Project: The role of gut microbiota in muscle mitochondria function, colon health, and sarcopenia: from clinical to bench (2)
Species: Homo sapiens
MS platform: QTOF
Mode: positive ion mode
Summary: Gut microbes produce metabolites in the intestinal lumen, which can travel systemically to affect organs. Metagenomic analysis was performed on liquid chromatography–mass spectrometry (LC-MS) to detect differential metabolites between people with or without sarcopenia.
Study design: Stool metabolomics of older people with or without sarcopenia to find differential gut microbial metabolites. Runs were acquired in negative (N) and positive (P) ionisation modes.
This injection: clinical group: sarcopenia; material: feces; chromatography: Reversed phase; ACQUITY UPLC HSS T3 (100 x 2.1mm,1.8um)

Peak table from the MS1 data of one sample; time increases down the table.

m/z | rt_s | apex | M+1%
347.012 | 321 | 3.9e2 | -
383.203 | 321 | 3.9e2 | -
561.338 | 321 | 3.8e2 | -
222.147 | 321 | 3.2e2 | -
681.345 | 322 | 1.1e3 | -
627.337 | 322 | 1.1e3 | 39
697.338 | 322 | 5.0e2 | -
200.164 | 322 | 4.3e2 | -
571.323 | 323 | 6.6e2 | -
381.200 | 323 | 5.3e2 | -
643.332 | 323 | 4.8e2 | -
448.305 | 323 | 4.1e2 | -
607.308 | 323 | 3.3e2 | -
677.316 | 324 | 1.3e3 | 42
360.237 | 324 | 5.0e2 | -
547.327 | 324 | 9.8e2 | 36
292.227 | 324 | 7.8e2 | -
82.998 | 324 | 2.8e2 | -
309.205 | 325 | 8.3e2 | -
513.259 | 325 | 6.3e2 | -
95.085 | 325 | 4.4e2 | -
327.216 | 325 | 3.9e2 | -
453.142 | 325 | 5.5e2 | -
345.227 | 325 | 5.0e2 | -
281.174 | 325 | 4.2e2 | -
193.121 | 325 | 3.7e2 | -
255.159 | 325 | 3.6e2 | -
291.195 | 325 | 3.4e2 | -
437.250 | 325 | 3.1e2 | -
267.196 | 326 | 7.1e2 | -
425.251 | 326 | 4.0e2 | -
378.247 | 326 | 3.5e2 | -
262.981 | 326 | 3.0e2 | -
227.164 | 326 | 4.2e2 | -
435.214 | 327 | 1.3e3 | -
300.217 | 327 | 3.8e2 | -
213.148 | 327 | 3.6e2 | -
142.976 | 327 | 6.9e2 | -
379.150 | 327 | 5.5e2 | -
342.227 | 327 | 4.6e2 | -
305.176 | 327 | 4.5e2 | -
301.154 | 327 | 4.0e2 | -
351.215 | 327 | 3.9e2 | -
381.188 | 328 | 4.9e2 | -
420.228 | 328 | 3.4e2 | -
229.142 | 328 | 3.3e2 | -
395.203 | 328 | 3.0e2 | -
478.298 | 328 | 1.8e3 | 32
101.950 | 328 | 1.3e3 | -
645.289 | 328 | 1.1e3 | 33
699.298 | 328 | 8.3e2 | 45
375.108 | 330 | 1.7e3 | -
334.295 | 330 | 5.7e2 | -
375.135 | 331 | 3.8e2 | -
411.198 | 331 | 3.6e2 | -
477.119 | 331 | 1.4e3 | -
235.097 | 331 | 7.3e2 | -
182.117 | 332 | 1.1e3 | -
629.389 | 332 | 7.5e2 | -
393.147 | 332 | 5.2e2 | -
743.340 | 332 | 5.0e2 | -
180.102 | 332 | 1.6e3 | -
323.195 | 332 | 1.1e3 | -
479.117 | 332 | 6.1e2 | -
345.157 | 332 | 3.6e2 | -
187.064 | 332 | 3.3e2 | -
495.233 | 333 | 6.0e2 | -
320.295 | 333 | 5.3e2 | -
122.096 | 333 | 2.8e2 | -
422.326 | 334 | 1.3e3 | 22
395.290 | 334 | 8.1e2 | -
272.128 | 335 | 4.0e2 | -
278.175 | 335 | 1.7e3 | -
229.143 | 335 | 8.9e2 | -
379.295 | 335 | 8.8e2 | -
437.148 | 335 | 7.5e2 | -
276.159 | 335 | 7.2e2 | -
192.102 | 335 | 7.1e2 | -
147.117 | 335 | 4.1e2 | -
193.122 | 335 | 3.6e2 | -
223.086 | 336 | 1.7e3 | -
695.396 | 337 | 1.1e3 | -
391.208 | 337 | 5.9e2 | -
627.337 | 337 | 5.5e2 | -
681.345 | 337 | 5.5e2 | -
697.339 | 337 | 9.7e2 | 28
210.112 | 337 | 9.5e2 | -
81.070 | 337 | 5.2e2 | -
353.205 | 337 | 4.1e2 | -
377.229 | 338 | 1.1e3 | -
325.200 | 338 | 3.8e2 | -
235.131 | 338 | 3.7e2 | -
319.227 | 338 | 9.2e2 | -
286.310 | 338 | 8.2e2 | -
264.232 | 338 | 7.2e2 | -
643.332 | 338 | 6.2e2 | -
267.157 | 338 | 3.8e2 | -
82.998 | 338 | 3.7e2 | -
251.163 | 338 | 3.0e2 | -
579.349 | 338 | 2.9e2 | -
130.024 | 339 | 1.1e3 | -
237.148 | 339 | 4.7e2 | -
647.305 | 339 | 4.2e2 | -
293.211 | 339 | 3.0e2 | -
369.224 | 339 | 1.1e3 | -
249.147 | 339 | 4.4e2 | -
422.313 | 339 | 4.0e2 | -
549.373 | 339 | 3.3e2 | -
281.174 | 339 | 3.2e2 | -
319.165 | 340 | 7.9e2 | -
457.195 | 340 | 6.0e2 | -
239.164 | 340 | 5.1e2 | -
311.221 | 340 | 3.9e2 | -
443.237 | 340 | 3.6e2 | -
95.086 | 340 | 3.6e2 | -
279.157 | 340 | 3.5e2 | -
207.092 | 340 | 5.3e2 | -
351.215 | 340 | 4.7e2 | -
393.225 | 340 | 3.9e2 | -
577.334 | 340 | 3.0e2 | -
311.139 | 341 | 5.3e2 | -
397.212 | 342 | 1.0e3 | -
204.099 | 344 | 5.6e2 | -
365.315 | 344 | 4.6e2 | -
665.313 | 344 | 3.2e2 | -
130.159 | 345 | 3.4e2 | -
302.162 | 346 | 7.3e2 | -
453.143 | 346 | 4.2e2 | -
361.285 | 347 | 4.6e2 | -
266.173 | 348 | 1.5e3 | -
244.191 | 348 | 1.1e3 | -
267.157 | 348 | 4.0e2 | -
351.175 | 348 | 3.9e2 | -
99.980 | 348 | 3.0e2 | -
227.164 | 348 | 5.9e2 | -
549.374 | 349 | 4.5e2 | -
251.162 | 349 | 3.3e2 | -
669.287 | 349 | 1.3e3 | 44
436.223 | 349 | 5.7e2 | -
645.289 | 349 | 4.0e2 | -
500.384 | 350 | 3.6e2 | -
318.227 | 350 | 4.7e2 | -
279.232 | 350 | 4.0e2 | -
393.224 | 350 | 3.3e2 | -
429.282 | 350 | 2.9e2 | -
382.154 | 351 | 4.4e2 | -
275.175 | 351 | 3.8e2 | -
247.168 | 351 | 3.1e2 | -
249.146 | 351 | 5.3e2 | -
262.981 | 351 | 3.9e2 | -
597.353 | 351 | 3.8e2 | -
675.358 | 351 | 3.7e2 | -
420.228 | 352 | 6.8e2 | -
451.209 | 352 | 5.1e2 | -
535.322 | 352 | 3.1e2 | -
231.178 | 352 | 7.7e2 | -
435.235 | 352 | 3.6e2 | -
697.339 | 352 | 3.5e2 | -
249.188 | 353 | 5.8e2 | -
281.174 | 353 | 4.1e2 | -
82.998 | 353 | 3.3e2 | -
209.154 | 353 | 6.7e2 | -
272.185 | 353 | 6.2e2 | -
378.247 | 353 | 2.9e2 | -
477.393 | 354 | 8.0e2 | -
225.184 | 355 | 3.0e2 | -
479.260 | 355 | 3.3e2 | -
265.179 | 356 | 9.4e2 | -
305.173 | 356 | 6.9e2 | -
283.190 | 356 | 4.6e2 | -
213.148 | 356 | 4.4e2 | -
342.227 | 356 | 4.2e2 | -
279.157 | 356 | 3.9e2 | -
221.153 | 356 | 2.9e2 | -
338.967 | 356 | 4.0e2 | -
104.993 | 356 | 3.8e2 | -
89.060 | 356 | 3.7e2 | -
765.322 | 357 | 4.0e2 | -
127.076 | 357 | 3.6e2 | -
321.168 | 357 | 3.3e2 | -
235.132 | 357 | 3.2e2 | -
363.177 | 357 | 3.0e2 | -
611.342 | 358 | 9.4e2 | -
379.246 | 358 | 4.6e2 | -
263.162 | 358 | 4.1e2 | -
349.198 | 358 | 4.9e2 | -
353.230 | 358 | 4.0e2 | -
360.238 | 358 | 3.9e2 | -
223.086 | 359 | 5.5e2 | -
249.184 | 359 | 5.3e2 | -
475.125 | 359 | 4.9e2 | -
251.093 | 359 | 4.3e2 | -
331.165 | 360 | 1.7e3 | 33
657.308 | 360 | 7.5e2 | -
325.199 | 360 | 7.3e2 | -
358.163 | 360 | 5.1e2 | -
207.093 | 360 | 4.5e2 | -
355.245 | 361 | 5.7e2 | -
547.359 | 361 | 4.8e2 | -
300.217 | 361 | 3.9e2 | -
